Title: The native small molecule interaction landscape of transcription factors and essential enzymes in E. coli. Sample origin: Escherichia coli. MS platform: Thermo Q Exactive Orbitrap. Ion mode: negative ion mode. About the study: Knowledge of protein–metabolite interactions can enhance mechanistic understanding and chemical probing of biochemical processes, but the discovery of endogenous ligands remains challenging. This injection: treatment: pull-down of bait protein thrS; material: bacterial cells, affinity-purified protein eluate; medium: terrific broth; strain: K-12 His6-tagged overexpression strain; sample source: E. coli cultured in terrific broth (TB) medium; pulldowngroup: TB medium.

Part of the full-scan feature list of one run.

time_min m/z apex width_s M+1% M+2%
7.35 132.899 1.5e5 35 - -
7.35 217.853 1.5e5 30 - -
7.37 497.311 2.4e5 5 - -
7.37 279.232 2.2e5 7 - -
7.37 271.227 2.1e5 7 - -
7.39 541.337 1.8e5 6 - -
7.41 311.168 5.6e6 8 18 5
7.41 279.163 2.5e5 6 - -
7.43 309.174 6.5e5 5 - -
7.43 228.965 3.4e5 18 - -
7.43 381.337 2.4e5 6 - -
7.43 267.232 2.1e5 8 - -
7.44 301.238 1.9e5 5 - -
7.46 255.232 1.1e8 6 17 1
7.46 221.103 2.4e5 5 - -
7.46 345.210 1.6e5 5 - -
7.48 299.026 1.5e5 23 - -
7.50 374.244 2.7e5 5 - -
7.52 196.983 4.2e6 6 4 -
7.52 156.012 9.0e5 6 - -
7.52 356.000 6.8e5 6 - -
7.52 353.200 3.5e5 7 - -
7.52 136.006 2.4e5 5 - -
7.54 218.985 1.3e6 7 - -
7.54 385.178 8.5e5 5 20 8
7.54 355.167 4.9e5 5 - -
7.54 402.006 4.4e5 6 - -
7.54 399.990 2.2e5 6 - -
7.56 325.184 3.8e7 8 20 4
7.56 281.248 5.5e6 6 21 -
7.56 293.179 3.5e6 5 13 -
7.56 425.109 5.3e5 7 24 -
7.56 183.010 3.1e5 8 - -
7.56 180.841 2.9e5 35 - -
7.56 178.843 2.4e5 56 - -
7.56 768.491 2.4e5 6 64 -
7.56 125.899 2.1e5 19 - -
7.56 397.225 2.0e5 4 - -
7.56 731.477 1.9e5 8 46 -
7.58 269.248 3.1e6 8 18 -
7.58 163.060 6.5e5 18 - -
7.58 359.262 1.6e5 27 - -
7.60 279.123 6.0e5 6 - -
7.60 299.259 2.5e5 6 - -
7.60 459.202 1.7e5 5 - -
7.60 133.065 1.6e5 5 - -
7.62 485.278 6.2e5 5 - -
7.62 193.071 3.5e5 7 - -
7.62 452.278 1.8e5 6 - -
7.64 529.304 6.4e5 4 - -
7.64 148.076 1.7e5 447 - -
7.66 573.330 3.4e5 5 - -
7.68 339.199 6.0e6 8 21 5
7.68 135.044 2.5e6 6 9 -
7.68 347.243 7.1e5 6 21 -
7.68 617.357 2.1e5 5 - -
7.72 389.254 5.8e5 29 - -
7.72 307.195 3.7e5 5 - -
7.74 413.196 1.1e6 7 29 -
7.76 337.205 3.5e6 6 18 -
7.76 267.091 2.8e6 6 - -
7.76 251.059 8.2e5 6 - -
7.76 268.090 3.6e5 6 - -
7.76 295.264 3.3e5 6 - -
7.76 269.087 3.0e5 6 - -
7.76 669.296 1.9e5 5 - -
7.78 125.899 1.6e5 11 - -
7.80 417.249 1.8e5 23 31 -
7.82 283.264 1.0e8 5 20 2
7.82 473.282 5.5e5 5 - -
7.82 423.384 2.8e5 5 36 -
7.82 149.060 1.6e5 498 - -
7.84 381.231 2.3e6 5 19 -
7.88 321.210 7.9e5 5 - -
7.90 425.257 9.8e5 5 23 -
7.90 313.078 8.1e5 6 - -
7.90 314.077 1.7e5 5 - -
7.92 469.283 5.7e5 6 25 -
7.96 564.344 3.4e5 5 - -
7.96 513.310 3.4e5 5 - -
7.96 557.336 1.7e5 5 - -
8.02 297.279 2.0e5 5 - -
8.04 365.236 4.0e5 5 - -
8.12 409.262 2.5e5 6 - -
8.18 231.087 3.4e5 141 - -
8.18 389.218 2.0e5 44 - -
8.18 405.250 1.9e5 18 - -
8.18 235.170 1.8e5 7 - -
8.18 277.129 1.8e5 96 - -
8.22 311.295 1.4e6 5 21 -
8.22 295.122 5.8e5 5 - -
8.24 375.275 3.4e5 6 - -
8.24 465.430 2.7e5 7 38 -
8.24 207.138 1.6e5 56 - -
8.26 364.270 3.7e5 11 19 -
8.30 341.109 3.1e5 5 - -
8.32 601.395 1.9e5 6 - -
8.34 193.071 2.7e6 5 - -
8.34 267.091 2.3e6 5 - -
8.34 165.040 2.1e6 6 - -
8.34 251.059 5.8e5 6 - -
8.34 149.008 5.6e5 7 - -
8.34 557.368 3.0e5 5 - -
8.34 268.090 2.8e5 5 - -
8.34 513.342 2.7e5 6 - -
8.34 269.087 2.3e5 5 - -
8.34 194.071 2.2e5 5 - -
8.34 166.039 2.1e5 6 - -
8.34 195.068 1.7e5 5 - -
8.34 469.316 1.6e5 6 - -
8.34 177.040 1.6e5 6 - -
8.38 385.259 2.0e5 40 - -
8.40 329.288 1.4e7 42 20 4
8.40 205.159 7.5e6 5 15 -
8.40 941.575 1.7e6 6 54 18
8.40 985.601 1.5e6 6 59 21
8.40 1029.627 1.2e6 6 57 21
8.40 1073.653 9.0e5 6 68 -
8.40 765.470 6.5e5 6 39 -
8.40 1117.679 6.2e5 6 59 -
8.40 297.046 4.1e5 9 - -
8.40 1161.706 4.0e5 5 60 -
8.40 721.444 2.7e5 5 - -
8.40 1205.732 2.6e5 5 76 -
8.42 897.549 1.7e6 6 53 16
8.42 853.523 1.4e6 6 51 -
8.42 809.497 1.1e6 6 45 -
8.42 146.024 1.7e5 460 - -
8.44 327.308 1.5e7 25 21 3
8.44 357.283 4.0e5 23 17 -
8.44 401.327 2.1e5 23 - -
8.44 301.165 1.8e5 13 - -
8.45 1043.643 1.6e5 5 - -
8.47 955.590 2.4e5 5 49 -
8.47 999.617 2.2e5 5 - -
8.47 911.565 2.0e5 5 - -
8.49 345.283 3.2e5 37 - -
8.53 659.400 2.4e5 6 - -
8.53 661.416 1.6e5 5 - -
8.55 219.175 2.2e6 8 14 -
8.55 387.275 2.1e6 35 23 -
8.55 329.251 8.1e5 48 21 -
8.55 408.285 5.4e5 42 - -
8.55 391.234 4.9e5 42 - -
8.55 226.986 3.8e5 65 - -
8.55 615.374 3.5e5 6 - -
8.55 571.348 3.3e5 5 - -
8.55 466.254 3.0e5 42 - -
8.55 449.221 2.2e5 44 - -
8.55 617.390 2.1e5 5 - -
8.55 527.322 2.1e5 5 - -
8.55 327.236 1.6e5 40 - -
8.57 332.270 1.1e6 43 - -
8.57 167.019 9.4e5 70 - -
8.57 172.957 7.5e5 88 - -
8.57 343.267 2.8e5 37 - -
8.57 404.273 2.3e5 33 - -
8.59 387.239 1.6e5 47 - -
8.65 339.326 4.3e5 5 - -
8.65 419.265 2.8e5 42 - -
8.67 152.967 2.5e5 59 - -
8.69 154.946 5.4e5 57 - -
8.69 169.031 4.8e5 54 - -
8.69 467.231 2.0e5 43 - -
8.69 169.998 1.6e5 50 - -
8.71 405.286 3.4e7 42 26 6
8.71 331.267 5.5e6 47 - -
8.71 407.265 1.8e6 47 26 -
8.71 465.252 1.0e6 46 - -
8.71 403.270 8.9e5 34 - -
8.71 483.263 6.6e5 50 - -
8.71 449.294 4.3e5 70 - -
8.71 507.477 3.8e5 6 - -
8.71 432.296 3.2e5 39 - -
8.71 389.272 3.1e5 55 - -
8.71 467.286 2.6e5 31 - -
8.71 437.239 2.5e5 27 - -
8.71 409.244 2.0e5 37 - -
8.71 523.239 1.9e5 58 - -
8.71 333.264 1.8e5 48 - -
8.71 463.238 1.8e5 37 - -
8.71 648.418 1.6e5 20 - -
8.75 367.197 3.3e5 10 - -
8.75 321.192 3.0e5 10 - -
8.75 108.995 1.7e5 26 - -
8.76 168.998 1.3e6 70 - -
8.76 150.988 8.5e5 77 - -
8.78 403.306 1.8e6 49 - -
8.78 433.316 2.7e5 37 - -
8.78 395.388 1.8e5 7 - -
8.78 175.060 1.8e5 99 - -
8.80 481.302 3.5e5 48 - -
8.80 385.295 2.1e5 53 - -
8.84 719.486 1.1e6 5 41 -
8.88 697.291 5.2e6 6 47 -
8.88 681.296 4.3e6 6 33 8
8.88 447.133 1.6e6 6 - -
8.88 901.446 8.4e5 6 - -
8.88 671.267 8.3e5 5 - -
8.88 1041.584 5.2e5 5 - -
8.90 479.304 2.6e6 60 34 -
8.90 375.257 8.5e5 39 - -
8.90 477.325 7.7e5 42 32 -
8.90 391.288 5.7e5 76 - -
8.90 461.294 5.5e5 45 38 -
8.90 404.309 5.1e5 39 - -
8.90 443.242 4.0e5 48 - -
8.90 419.301 3.5e5 43 - -
8.90 501.229 3.5e5 59 - -
8.90 454.272 3.4e5 57 - -
8.90 465.270 3.2e5 54 - -
8.90 481.283 2.5e5 48 - -
8.90 433.245 2.4e5 41 - -
8.90 484.265 2.4e5 28 - -
8.90 447.242 2.2e5 57 - -
8.90 265.034 1.9e5 44 - -
8.90 717.569 1.7e5 54 - -
8.90 301.093 1.6e5 68 - -
8.90 390.257 1.5e5 40 - -
8.90 529.268 1.5e5 35 - -
8.96 203.092 1.6e5 92 - -
9.00 733.502 5.4e5 5 - -
9.00 793.568 3.6e5 29 74 -
9.00 376.260 2.2e5 36 - -
9.00 528.247 1.5e5 31 - -
9.04 445.240 1.5e5 61 - -
9.07 747.517 9.9e5 3 - -
9.07 511.257 8.8e5 65 33 -
9.07 379.268 2.7e5 38 - -
9.07 392.291 1.5e5 73 - -
9.11 453.270 1.1e6 63 - -
9.11 250.144 3.6e5 6 - -
9.25 244.118 1.5e5 16 - -
9.27 641.090 4.4e5 5 - -
9.36 435.260 7.4e5 45 - -
9.40 451.548 1.6e5 43 - -
9.42 436.263 2.4e5 37 - -
9.42 265.263 2.2e5 52 - -
9.42 212.056 1.6e5 24 - -
9.48 825.107 6.7e5 6 46 -
9.58 439.247 1.8e5 58 - -
9.58 265.036 1.7e5 16 - -
9.58 227.165 1.5e5 18 - -
9.63 118.931 1.6e5 71 - -
9.71 525.328 4.3e5 21 - -
9.73 451.545 1.7e5 13 - -
9.73 451.031 1.7e5 12 - -
9.73 283.137 1.6e5 10 - -
9.73 521.314 1.5e5 27 - -
9.73 541.338 1.5e5 35 - -
9.79 527.322 2.7e5 12 - -
